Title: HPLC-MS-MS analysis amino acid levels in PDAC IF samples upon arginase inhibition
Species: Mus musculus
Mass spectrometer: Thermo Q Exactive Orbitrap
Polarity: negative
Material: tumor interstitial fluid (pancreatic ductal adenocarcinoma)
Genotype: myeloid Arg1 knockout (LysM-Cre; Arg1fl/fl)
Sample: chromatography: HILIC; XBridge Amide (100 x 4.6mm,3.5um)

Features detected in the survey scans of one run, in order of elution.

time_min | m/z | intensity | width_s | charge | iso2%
3.59 | 333.1267 | 2.6e5 | 8 | - | -
3.59 | 353.0344 | 2.4e5 | 10 | - | -
3.59 | 417.1005 | 2.2e5 | 17 | - | -
3.59 | 416.4246 | 1.9e5 | 10 | - | -
3.59 | 369.2505 | 1.9e5 | 15 | - | -
3.59 | 98.3213 | 1.8e5 | 15 | - | -
3.59 | 361.3125 | 1.3e5 | 8 | - | -
3.59 | 412.3456 | 1.3e5 | 7 | - | -
3.59 | 100.7370 | 1.2e5 | 7 | - | -
3.59 | 307.1578 | 1.2e5 | 7 | - | -
3.59 | 172.0981 | 7.3e4 | 10 | - | -
3.61 | 211.1341 | 7.2e5 | 11 | - | -
3.61 | 333.2800 | 6.9e5 | 12 | 1 | -
3.61 | 311.2960 | 5.4e5 | 15 | - | -
3.61 | 437.3043 | 5.1e5 | 11 | - | -
3.61 | 79.9568 | 4.2e5 | 11 | - | -
3.61 | 459.3333 | 2.0e5 | 11 | - | -
3.61 | 295.1372 | 1.7e5 | 10 | - | -
3.61 | 435.2894 | 1.3e5 | 10 | - | -
3.61 | 385.1008 | 1.1e5 | 10 | - | -
3.64 | 223.0285 | 6.6e5 | 11 | - | -
3.66 | 491.3592 | 6.8e5 | 12 | - | -
3.66 | 295.2649 | 5.6e5 | 14 | - | -
3.66 | 355.2648 | 5.0e5 | 11 | 1 | -
3.66 | 165.0194 | 4.8e5 | 26 | - | -
3.66 | 214.0511 | 4.3e5 | 10 | - | -
3.66 | 187.0071 | 4.3e5 | 12 | - | -
3.66 | 240.0588 | 3.9e5 | 14 | - | -
3.66 | 241.0569 | 3.4e5 | 12 | - | -
3.66 | 252.0734 | 2.6e5 | 12 | - | -
3.66 | 168.9895 | 2.2e5 | 12 | - | -
3.66 | 425.2106 | 1.8e5 | 15 | - | -
3.66 | 284.1144 | 1.6e5 | 12 | - | -
3.66 | 189.9856 | 1.4e5 | 10 | - | -
3.68 | 385.2365 | 6.8e5 | 15 | - | -
3.68 | 377.2374 | 6.5e5 | 12 | - | -
3.68 | 339.2550 | 5.8e5 | 12 | - | -
3.68 | 379.2623 | 5.3e5 | 18 | - | -
3.68 | 343.2857 | 5.1e5 | 14 | - | -
3.68 | 75.8101 | 5.1e5 | 12 | - | -
3.68 | 363.2515 | 4.5e5 | 18 | - | -
3.68 | 403.2710 | 4.0e5 | 12 | - | -
3.68 | 393.2570 | 3.8e5 | 8 | - | -
3.68 | 439.2832 | 3.7e5 | 10 | - | -
3.68 | 381.2414 | 3.5e5 | 15 | - | -
3.68 | 109.0294 | 3.1e5 | 15 | - | -
3.68 | 378.2136 | 2.9e5 | 14 | - | -
3.68 | 126.9051 | 2.8e5 | 19 | - | -
3.68 | 465.1685 | 2.7e5 | 11 | - | -
3.68 | 388.2529 | 2.5e5 | 7 | - | -
3.68 | 223.1338 | 2.1e5 | 16 | - | -
3.68 | 447.1354 | 2.1e5 | 11 | - | -
3.68 | 325.2174 | 2.1e5 | 10 | - | -
3.68 | 463.3278 | 2.0e5 | 14 | - | -
3.68 | 429.1954 | 1.8e5 | 19 | - | -
3.68 | 70.8177 | 1.8e5 | 12 | - | -
3.68 | 293.2495 | 1.8e5 | 14 | - | -
3.68 | 257.0811 | 1.7e5 | 10 | - | -
3.68 | 281.7432 | 1.7e5 | 10 | - | -
3.68 | 224.0278 | 1.6e5 | 7 | - | -
3.68 | 212.9795 | 1.5e5 | 14 | - | -
3.68 | 220.0836 | 1.4e5 | 10 | - | -
3.70 | 70.3138 | 4.2e5 | 14 | - | -
3.70 | 324.2540 | 3.2e5 | 10 | - | -
3.70 | 92.9280 | 2.5e5 | 21 | - | -
3.70 | 341.2257 | 2.0e5 | 14 | - | -
3.73 | 69.0094 | 4.6e5 | 179 | - | -
3.73 | 322.2394 | 3.8e5 | 10 | - | -
3.73 | 361.0016 | 3.7e5 | 10 | - | -
3.73 | 362.2388 | 2.7e5 | 12 | - | -
3.73 | 437.2687 | 2.2e5 | 10 | - | -
3.73 | 254.3852 | 2.2e5 | 11 | - | -
3.73 | 326.2708 | 2.0e5 | 10 | - | -
3.73 | 216.0561 | 2.0e5 | 7 | - | -
3.73 | 303.2916 | 1.9e5 | 12 | - | -
3.73 | 192.0669 | 1.8e5 | 12 | - | -
3.73 | 422.1453 | 1.7e5 | 8 | - | -
3.73 | 278.7419 | 1.6e5 | 10 | - | -
3.73 | 69.4225 | 1.5e5 | 12 | - | -
3.73 | 71.0138 | 1.4e5 | 7 | - | -
3.73 | 72.7172 | 1.4e5 | 10 | - | -
3.73 | 93.0342 | 1.3e5 | 12 | - | -
3.73 | 141.0138 | 1.3e5 | 11 | - | -
3.75 | 63.8097 | 7.5e5 | 12 | - | -
3.75 | 69.8099 | 6.2e5 | 12 | - | -
3.75 | 281.2616 | 5.9e5 | 18 | - | -
3.75 | 399.2216 | 4.3e5 | 15 | - | -
3.75 | 298.2380 | 3.8e5 | 12 | - | -
3.75 | 108.9019 | 3.4e5 | 14 | - | -
3.75 | 386.2380 | 2.9e5 | 14 | - | -
3.75 | 252.0099 | 2.5e5 | 8 | - | -
3.75 | 110.8990 | 2.3e5 | 15 | - | -
3.75 | 193.0871 | 2.2e5 | 14 | - | -
3.75 | 66.7086 | 2.1e5 | 11 | - | -
3.75 | 293.0163 | 2.1e5 | 10 | - | -
3.75 | 70.0609 | 1.6e5 | 11 | - | -
3.75 | 66.9433 | 1.3e5 | 10 | - | -
3.75 | 223.0823 | 1.2e5 | 18 | - | -
3.75 | 64.0605 | 1.1e5 | 12 | - | -
3.75 | 176.8434 | 9.8e4 | 8 | - | -
3.75 | 76.0609 | 8.6e4 | 10 | - | -
3.77 | 317.2251 | 7.0e5 | 14 | 1 | -
3.77 | 375.2206 | 6.7e5 | 12 | 1 | -
3.77 | 275.2014 | 4.3e5 | 11 | - | -
3.77 | 299.2018 | 3.6e5 | 12 | - | -
3.77 | 233.1061 | 3.2e5 | 12 | - | -
3.77 | 351.1949 | 3.1e5 | 8 | - | -
3.77 | 255.6606 | 2.7e5 | 10 | - | -
3.77 | 291.2090 | 2.6e5 | 7 | - | -
3.77 | 333.0897 | 2.3e5 | 8 | - | -
3.77 | 313.2384 | 2.1e5 | 11 | - | -
3.77 | 130.9573 | 1.6e5 | 12 | - | -
3.77 | 377.1655 | 1.5e5 | 11 | - | -
3.77 | 129.0193 | 1.1e5 | 10 | - | -
3.80 | 361.2363 | 7.5e5 | 15 | - | -
3.80 | 381.2219 | 3.1e5 | 10 | - | -
3.80 | 281.3777 | 2.9e5 | 14 | - | -
3.80 | 307.2040 | 2.8e5 | 6 | - | -
3.80 | 239.1292 | 2.7e5 | 14 | - | -
3.80 | 489.2124 | 2.5e5 | 12 | - | -
3.80 | 286.2022 | 2.2e5 | 13 | - | -
3.80 | 254.8033 | 1.9e5 | 10 | - | -
3.80 | 248.9737 | 1.9e5 | 19 | - | -
3.80 | 431.2205 | 1.9e5 | 7 | - | -
3.80 | 280.1688 | 1.7e5 | 10 | - | -
3.80 | 236.0961 | 1.4e5 | 11 | - | -
3.80 | 154.0229 | 1.4e5 | 12 | - | -
3.80 | 164.0718 | 1.2e5 | 29 | - | -
3.80 | 82.0301 | 7.8e4 | 152 | - | -
3.82 | 383.2362 | 5.8e5 | 7 | - | -
3.82 | 269.0457 | 3.7e5 | 7 | - | -
3.82 | 325.2741 | 2.6e5 | 8 | - | -
3.82 | 162.0561 | 2.6e5 | 11 | - | -
3.82 | 135.8949 | 2.4e5 | 6 | - | -
3.82 | 255.1841 | 2.2e5 | 11 | - | -
3.82 | 136.0405 | 2.2e5 | 16 | - | -
3.82 | 353.1892 | 1.9e5 | 9 | - | -
3.82 | 304.2129 | 1.9e5 | 16 | - | -
3.82 | 273.1862 | 1.4e5 | 10 | - | -
3.82 | 149.0609 | 1.2e5 | 14 | - | -
3.82 | 255.2662 | 1.1e5 | 13 | - | -
3.84 | 165.0409 | 5.0e5 | 11 | - | -
3.84 | 407.0073 | 3.7e5 | 6 | - | -
3.84 | 357.2198 | 3.6e5 | 6 | - | -
3.84 | 239.2012 | 3.4e5 | 11 | - | -
3.84 | 219.0906 | 3.1e5 | 7 | - | -
3.84 | 333.2203 | 2.3e5 | 4 | - | -
3.84 | 333.1926 | 1.6e5 | 10 | - | -
3.84 | 237.1857 | 1.5e5 | 6 | - | -
3.84 | 461.1812 | 8.6e4 | 10 | - | -
3.86 | 213.1861 | 3.6e5 | 11 | 1 | -
3.86 | 138.0197 | 2.3e5 | 20 | - | -
3.86 | 62.0213 | 1.1e5 | 189 | - | -
3.86 | 133.0062 | 8.2e4 | 9 | - | -
3.89 | 430.0134 | 5.4e5 | 6 | - | -
3.89 | 417.2055 | 1.4e5 | 6 | - | -
3.89 | 333.2075 | 1.4e5 | 10 | - | -
3.89 | 344.1547 | 1.3e5 | 10 | - | -
3.89 | 283.2280 | 7.6e4 | 13 | - | -
3.89 | 321.1469 | 6.3e4 | 7 | - | -
3.89 | 79.8089 | 6.0e4 | 6 | - | -
3.91 | 307.2278 | 2.5e5 | 10 | - | -
3.91 | 431.0515 | 1.7e5 | 13 | - | -
3.91 | 211.1703 | 1.6e5 | 12 | - | -
3.91 | 319.1770 | 1.3e5 | 9 | - | -
3.94 | 151.0401 | 3.3e5 | 19 | - | -
3.94 | 219.1058 | 1.1e5 | 7 | - | -
3.94 | 128.0530 | 1.0e5 | 19 | - | -
3.94 | 113.0609 | 8.3e4 | 19 | - | -
3.94 | 311.1505 | 7.2e4 | 7 | - | -
3.94 | 447.3484 | 7.1e4 | 10 | - | -
3.94 | 150.0019 | 6.5e4 | 15 | - | -
3.94 | 115.0595 | 4.5e4 | 90 | - | -
3.94 | 267.0902 | 4.2e4 | 7 | - | -
3.94 | 179.1807 | 4.0e4 | 6 | - | -
3.94 | 154.0576 | 3.7e4 | 9 | - | -
3.96 | 265.1574 | 7.0e5 | 9 | 1 | -
3.96 | 188.0024 | 4.5e5 | 10 | - | -
3.96 | 339.1451 | 3.7e5 | 13 | 1 | -
3.96 | 245.1396 | 2.5e5 | 12 | - | -
3.96 | 177.1650 | 2.3e5 | 10 | - | -
3.96 | 331.2049 | 1.9e5 | 16 | 1 | -
3.96 | 274.2028 | 1.4e5 | 9 | - | -
3.96 | 292.1997 | 1.4e5 | 9 | - | -
3.96 | 405.2289 | 1.3e5 | 10 | 1 | -
3.96 | 309.2077 | 1.3e5 | 10 | - | -
3.96 | 155.0715 | 1.1e5 | 23 | - | -
3.96 | 213.9640 | 1.1e5 | 13 | - | -
3.96 | 249.1493 | 1.0e5 | 15 | - | -
3.96 | 99.0450 | 6.5e4 | 19 | - | -
3.96 | 445.3324 | 4.7e4 | 12 | - | -
3.99 | 250.1327 | 1.4e5 | 10 | - | -
3.99 | 209.1548 | 6.8e4 | 9 | - | -
4.01 | 376.9967 | 5.7e5 | 13 | 1 | 34
4.01 | 171.1028 | 2.1e5 | 30 | - | -
4.01 | 185.1548 | 1.6e5 | 12 | - | -
4.01 | 167.8777 | 1.5e5 | 16 | - | -
4.01 | 169.8775 | 1.2e5 | 16 | - | -
4.01 | 310.1541 | 1.2e5 | 9 | - | -
4.01 | 257.2127 | 1.1e5 | 16 | - | -
